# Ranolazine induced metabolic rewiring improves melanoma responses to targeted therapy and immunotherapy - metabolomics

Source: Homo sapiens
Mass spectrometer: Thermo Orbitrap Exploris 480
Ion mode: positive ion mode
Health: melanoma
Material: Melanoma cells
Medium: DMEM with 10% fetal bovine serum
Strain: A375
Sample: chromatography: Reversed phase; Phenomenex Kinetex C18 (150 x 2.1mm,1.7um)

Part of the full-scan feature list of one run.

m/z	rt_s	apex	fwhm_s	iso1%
130.979	232	1.1e5	2	-
115.964	233	1.1e6	6	-
139.018	233	5.2e5	5	-
91.028	233	4.4e5	3	-
143.997	233	3.1e5	6	-
157.989	233	3.0e5	8	-
224.992	233	1.0e5	6	-
318.887	233	1.0e6	4	-
82.022	233	6.1e5	5	-
94.547	233	4.0e5	2	-
320.884	233	2.5e5	2	-
277.860	233	2.3e5	4	-
92.522	233	2.2e5	4	-
170.961	233	1.9e5	2	-
316.891	233	1.6e5	2	-
150.014	233	1.6e5	8	-
104.030	233	5.4e5	5	-
131.930	233	4.6e5	3	-
213.983	233	4.2e5	2	-
74.060	233	3.1e5	15	-
185.023	233	1.9e5	2	-
116.962	233	1.2e5	4	-
149.940	233	1.1e5	2	-
69.045	233	9.2e4	3	-
110.542	233	8.2e5	6	-
104.542	233	5.9e5	5	-
95.502	233	1.6e5	2	-
302.914	233	1.4e5	2	-
103.032	233	1.1e5	5	-
332.288	233	8.9e4	2	-
117.028	234	3.4e5	1	-
282.910	234	2.6e5	4	-
201.976	234	1.6e5	4	-
308.858	234	1.4e5	2	-
341.305	234	1.2e5	3	-
97.534	234	1.1e5	5	-
192.976	234	9.1e4	5	-
131.035	234	3.5e5	1	-
199.975	234	3.2e5	4	-
215.980	234	9.6e4	2	-
115.522	234	1.2e5	6	-
165.994	234	1.1e5	11	-
234.634	234	1.1e5	4	-
123.040	234	4.1e5	2	-
173.030	234	4.0e5	12	-
194.115	234	1.6e5	3	-
299.913	234	1.1e5	4	-
102.509	234	9.0e4	2	-
193.989	235	2.6e5	8	-
113.518	235	1.4e5	4	-
275.960	235	1.1e5	9	-
365.193	235	8.6e4	2	-
234.957	235	4.2e5	25	-
130.492	235	1.3e5	3	-
99.034	235	9.4e4	3	-
213.946	235	9.1e4	8	-
218.984	235	8.6e4	7	-
116.524	235	9.0e5	2	-
110.023	235	5.2e5	2	-
132.004	235	2.3e5	9	-
117.028	235	2.1e5	4	-
236.957	235	6.2e4	2	-
112.112	235	9.4e4	2	-
147.971	235	8.5e4	21	-
536.166	236	1.1e5	11	-
112.020	236	1.1e5	2	-
137.538	236	6.8e4	2	-
144.982	236	1.1e6	2	-
111.522	236	1.0e6	5	-
89.011	236	2.0e5	3	-
289.889	236	9.0e4	2	-
90.010	236	8.4e4	3	-
181.015	236	6.6e4	2	-
94.547	236	2.2e5	2	-
129.066	236	5.7e4	2	-
250.094	236	5.2e4	3	-
113.029	237	1.9e5	1	-
149.023	237	8.8e4	3	-
137.964	237	7.3e4	12	-
136.062	237	5.8e4	4	-
217.105	237	5.2e4	2	-
131.035	237	1.3e5	4	-
150.988	237	1.0e5	6	-
163.133	237	7.1e4	3	-
179.064	237	6.9e4	7	-
115.016	237	7.4e4	2	-
115.964	237	5.6e5	2	-
105.520	237	4.4e5	2	-
359.149	237	2.1e5	31	-
212.974	237	6.7e4	2	-
101.012	237	5.8e4	3	-
126.972	238	1.1e6	9	-
149.988	238	7.9e5	9	-
156.991	238	6.0e5	2	-
103.051	238	6.6e4	5	-
181.122	238	5.6e4	5	-
113.029	238	1.6e5	2	-
168.999	238	1.5e5	8	-
97.534	238	6.3e4	2	-
211.941	238	6.2e4	3	-
194.116	238	2.1e5	2	-
117.024	238	1.8e5	5	-
137.037	238	2.3e5	9	-
112.020	238	7.0e4	5	-
182.991	238	6.2e4	2	-
320.884	238	4.9e4	2	-
167.999	239	1.1e6	9	-
184.986	239	9.5e5	2	-
275.938	239	9.6e4	10	-
170.488	239	7.2e4	5	-
112.112	239	6.6e4	4	-
166.107	239	5.9e4	2	-
215.980	239	5.0e4	3	-
178.991	239	3.7e5	10	-
140.951	239	1.5e5	9	-
204.045	239	8.2e4	8	-
188.128	239	7.5e4	3	-
116.976	239	7.5e4	4	-
427.221	239	6.5e4	3	-
181.996	239	2.0e5	9	-
225.196	239	6.9e4	2	-
92.006	239	6.0e4	2	-
153.127	239	5.9e4	9	-
92.014	239	5.5e4	1	-
166.991	240	1.4e5	9	-
155.003	240	1.0e5	8	-
171.102	240	7.0e4	4	-
107.517	240	6.9e4	2	-
163.018	240	6.4e4	5	-
247.965	240	6.3e4	2	-
142.086	240	5.1e4	2	-
97.515	240	1.2e6	2	-
199.029	240	7.2e5	7	11
77.999	240	6.7e5	2	-
130.008	240	6.7e5	12	-
115.964	240	4.5e5	2	-
171.034	240	1.7e5	9	-
247.468	240	8.3e4	4	-
144.982	240	1.1e6	5	-
167.013	240	7.8e5	2	-
176.013	240	4.6e5	10	-
105.016	240	2.6e5	9	-
96.011	240	2.0e5	6	-
127.972	240	1.5e5	6	-
115.527	240	8.5e4	9	-
195.138	240	5.6e4	4	-
247.943	240	4.0e5	9	-
105.520	240	3.9e5	2	-
148.019	240	2.4e5	9	-
125.530	240	2.2e5	9	-
125.964	240	1.8e5	8	-
172.991	240	1.6e5	9	-
325.921	240	1.1e5	5	-
110.523	240	9.7e4	2	-
152.477	240	6.8e4	7	-
161.494	240	5.6e4	2	-
143.040	241	5.0e5	21	-
85.076	241	1.1e5	1	-
191.001	241	8.7e4	9	-
77.001	241	7.6e4	3	-
161.050	241	1.7e5	8	-
94.547	241	1.6e5	3	-
119.029	241	1.8e5	5	-
108.962	241	1.3e5	2	-
67.996	241	8.3e4	4	-
106.992	241	7.4e4	11	-
171.101	241	6.7e4	1	-
255.196	241	6.5e4	3	-
115.039	241	5.1e4	5	-
166.004	241	5.0e4	4	-
92.504	241	9.9e4	1	-
238.462	241	8.4e4	8	-
132.035	241	8.3e4	3	-
130.492	241	7.5e4	9	-
81.070	241	5.9e4	6	-
169.002	241	5.4e4	6	-
90.507	242	1.1e6	2	-
193.504	242	1.8e5	8	-
113.029	242	1.7e5	5	-
200.766	242	1.3e5	7	-
182.496	242	8.1e4	4	-
92.014	242	7.1e4	2	-
107.517	242	6.8e4	20	-
103.050	242	6.4e4	2	-
175.018	242	6.3e4	9	-
69.045	242	6.3e4	3	-
383.204	242	5.2e4	4	-
227.407	242	2.4e5	3	-
117.028	242	1.3e5	5	-
173.078	242	6.1e4	6	-
90.507	242	9.6e5	1	-
77.999	242	6.1e5	8	-
131.035	242	9.3e4	3	-
155.081	242	6.3e4	5	-
156.991	243	4.4e5	1	-
227.409	243	2.4e5	8	-
381.131	243	7.5e4	8	-
376.176	243	5.2e4	5	-
295.227	243	6.1e4	29	-
211.169	243	5.6e4	2	-
